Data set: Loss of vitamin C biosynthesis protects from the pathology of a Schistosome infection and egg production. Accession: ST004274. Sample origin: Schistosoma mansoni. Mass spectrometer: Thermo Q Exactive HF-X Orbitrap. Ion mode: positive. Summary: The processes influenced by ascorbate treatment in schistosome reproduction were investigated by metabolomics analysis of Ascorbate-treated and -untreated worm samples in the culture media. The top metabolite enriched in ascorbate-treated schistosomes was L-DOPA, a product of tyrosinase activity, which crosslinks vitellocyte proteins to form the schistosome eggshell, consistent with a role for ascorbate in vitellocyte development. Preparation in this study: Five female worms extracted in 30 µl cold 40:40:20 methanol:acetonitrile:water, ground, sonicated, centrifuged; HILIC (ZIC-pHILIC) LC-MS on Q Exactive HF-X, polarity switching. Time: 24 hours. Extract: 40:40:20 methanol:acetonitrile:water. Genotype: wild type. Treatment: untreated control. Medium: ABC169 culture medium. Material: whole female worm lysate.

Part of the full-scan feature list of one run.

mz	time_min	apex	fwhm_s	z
262.150	8.35	8.8e5	13	1
707.823	8.35	2.6e5	7	-
347.166	8.35	1.7e5	9	-
125.107	8.35	1.1e5	13	-
116.047	8.35	8.2e4	65	-
288.118	8.35	5.9e4	6	-
88.039	8.37	1.6e6	8	-
170.092	8.37	1.3e6	55	-
124.087	8.37	5.6e5	126	-
212.087	8.37	3.7e5	13	-
72.081	8.37	2.7e5	17	-
178.008	8.37	2.2e5	9	-
199.043	8.37	2.1e5	9	-
193.982	8.37	1.9e5	7	-
527.069	8.37	1.9e5	8	-
372.187	8.37	1.4e5	9	-
182.081	8.37	1.1e5	15	-
289.161	8.39	3.5e5	14	-
74.024	8.39	3.3e5	11	-
259.113	8.39	1.1e5	9	-
216.123	8.39	1.1e5	8	-
378.071	8.39	1.1e5	8	-
264.039	8.39	1.1e5	8	-
511.095	8.41	6.4e5	9	1
177.061	8.41	1.4e5	7	-
533.077	8.41	1.1e5	7	-
250.093	8.43	2.3e6	24	1
72.081	8.43	6.9e5	23	-
732.365	8.43	2.0e5	18	-
708.326	8.43	1.6e5	17	-
638.212	8.43	1.4e5	8	-
372.100	8.43	1.1e5	9	-
124.039	8.43	1.1e5	15	-
247.128	8.43	9.3e4	10	-
350.107	8.43	8.8e4	14	-
398.997	8.43	6.3e4	11	-
205.082	8.45	2.3e6	9	-
144.982	8.45	9.4e5	107	-
201.087	8.45	8.0e5	8	-
298.095	8.45	6.2e5	23	1
259.092	8.45	5.7e5	7	-
731.361	8.45	5.4e5	17	2
523.204	8.45	2.5e5	25	-
273.118	8.45	2.4e5	13	-
155.081	8.45	1.4e5	13	-
90.107	8.45	1.4e5	16	-
118.089	8.45	1.4e5	9	-
178.058	8.45	1.1e5	10	-
168.068	8.45	1.1e5	10	-
87.055	8.45	9.8e4	14	-
698.254	8.45	9.5e4	19	-
143.081	8.45	8.6e4	6	-
99.785	8.45	5.7e4	6	-
275.134	8.47	2.6e5	7	-
742.353	8.47	1.9e5	13	-
338.613	8.47	1.9e5	11	-
110.060	8.47	1.4e5	17	-
187.071	8.47	1.1e5	10	-
159.112	8.47	1.0e5	51	-
234.144	8.49	2.0e6	16	1
212.102	8.49	2.0e5	7	-
399.159	8.49	1.7e5	23	-
762.274	8.49	1.5e5	10	-
126.102	8.49	1.2e5	34	-
270.148	8.49	1.0e5	11	-
293.084	8.49	9.0e4	10	-
895.454	8.49	8.9e4	10	-
275.171	8.51	1.4e6	13	1
284.171	8.51	2.6e5	17	-
730.234	8.51	1.7e5	11	-
212.039	8.51	9.3e4	9	-
261.155	8.53	9.0e5	10	1
331.044	8.53	8.3e5	9	1
263.012	8.53	6.9e5	10	-
278.986	8.53	4.8e5	10	-
227.063	8.53	3.1e5	7	-
372.070	8.53	1.7e5	9	-
122.027	8.53	1.1e5	13	-
129.102	8.53	1.0e5	9	-
285.118	8.54	8.5e5	13	-
328.124	8.54	4.5e5	18	-
241.079	8.54	4.3e5	7	-
257.053	8.54	2.9e5	9	-
156.041	8.54	2.7e5	25	-
287.063	8.54	1.6e5	10	-
414.125	8.54	1.4e5	8	-
156.083	8.54	1.4e5	5	-
175.119	8.54	1.0e5	16	-
249.107	8.56	2.7e6	8	-
271.089	8.56	3.4e5	7	-
235.080	8.56	2.5e5	15	-
510.159	8.56	1.2e5	13	-
231.097	8.58	4.8e5	8	-
81.045	8.58	2.9e5	32	-
277.061	8.58	2.3e5	15	-
336.139	8.58	2.2e5	8	-
82.052	8.58	2.1e5	11	-
358.135	8.58	2.1e5	10	-
895.155	8.58	1.9e5	9	-
236.072	8.58	1.8e5	15	-
225.383	8.58	1.8e5	19	-
398.152	8.58	1.7e5	18	-
1002.728	8.58	1.3e5	8	-
333.176	8.58	1.2e5	14	-
309.165	8.58	1.2e5	9	-
290.145	8.60	1.3e6	9	-
391.100	8.60	6.5e5	8	-
271.103	8.60	6.3e5	15	-
319.160	8.60	4.7e5	8	-
347.228	8.60	2.9e5	10	-
273.047	8.60	2.6e5	8	-
369.125	8.60	1.9e5	9	-
263.060	8.60	1.9e5	13	-
401.149	8.60	1.6e5	26	-
406.078	8.60	1.5e5	9	-
951.482	8.60	1.4e5	9	-
510.193	8.60	1.4e5	8	-
156.084	8.60	1.2e5	18	-
347.024	8.60	7.8e4	8	-
383.115	8.62	2.6e6	7	-
527.156	8.62	2.5e6	17	1
198.097	8.62	5.7e5	9	-
292.102	8.62	4.5e5	7	-
407.074	8.62	4.2e5	10	-
79.990	8.62	3.4e5	22	-
951.154	8.62	3.1e5	11	-
282.034	8.62	3.0e5	7	-
261.087	8.62	2.7e5	11	-
472.155	8.62	2.7e5	8	-
324.045	8.62	2.0e5	9	-
390.104	8.62	1.9e5	8	-
715.206	8.62	1.7e5	7	-
409.111	8.62	1.5e5	8	-
494.138	8.62	1.4e5	9	-
320.064	8.62	1.3e5	11	-
218.124	8.62	1.3e5	8	-
362.202	8.62	1.2e5	8	-
349.134	8.62	9.6e4	17	-
140.081	8.62	8.4e4	13	-
77.818	8.62	7.9e4	8	-
430.088	8.62	6.5e4	13	-
277.138	8.64	1.5e6	7	1
260.052	8.64	1.5e6	8	-
543.130	8.64	1.0e6	14	1
304.161	8.64	1.0e6	14	1
310.112	8.64	5.5e5	8	-
217.081	8.64	4.6e5	14	-
245.076	8.64	4.4e5	10	-
257.073	8.64	3.6e5	8	-
157.073	8.64	3.5e5	15	-
950.707	8.64	2.7e5	7	-
319.123	8.64	1.9e5	10	-
385.145	8.64	1.7e5	10	-
951.377	8.64	1.4e5	14	-
228.097	8.64	9.4e4	21	-
278.097	8.64	8.6e4	9	-
81.033	8.64	8.4e4	19	-
224.127	8.64	7.5e4	11	-
522.201	8.66	1.2e6	21	-
191.066	8.66	9.9e5	8	-
84.081	8.66	6.3e5	18	-
219.133	8.66	4.1e5	8	-
298.100	8.66	3.0e5	9	-
209.058	8.66	2.7e5	13	-
252.072	8.66	2.7e5	14	-
279.154	8.66	2.4e5	16	-
341.106	8.66	2.3e5	10	-
325.112	8.66	2.1e5	10	-
398.127	8.66	1.6e5	15	-
145.049	8.66	1.5e5	22	-
492.239	8.66	1.5e5	9	-
390.197	8.66	1.3e5	8	-
252.144	8.66	1.3e5	45	-
664.114	8.66	1.1e5	10	-
418.203	8.66	1.0e5	9	-
876.060	8.66	9.6e4	10	-
204.994	8.66	9.0e4	7	-
100.021	8.66	7.1e4	9	-
204.134	8.68	1.9e6	10	1
292.113	8.68	1.3e6	8	1
284.084	8.68	7.4e5	14	-
93.045	8.68	4.2e5	21	-
241.081	8.68	3.8e5	8	-
879.186	8.68	1.9e5	11	-
259.112	8.68	1.7e5	13	-
105.042	8.68	1.6e5	31	-
376.181	8.68	1.5e5	9	-
875.786	8.68	1.5e5	22	-
314.094	8.68	1.4e5	17	-
107.060	8.68	1.3e5	22	-
182.081	8.68	1.2e5	13	-
245.056	8.68	1.2e5	13	-
995.060	8.68	1.1e5	8	-
268.102	8.68	1.0e5	8	-
270.069	8.68	9.0e4	24	-
187.108	8.68	8.6e4	5	-
384.113	8.70	9.6e5	9	1
223.074	8.70	9.1e5	15	-
338.613	8.70	6.6e5	10	-
300.058	8.70	6.4e5	13	-
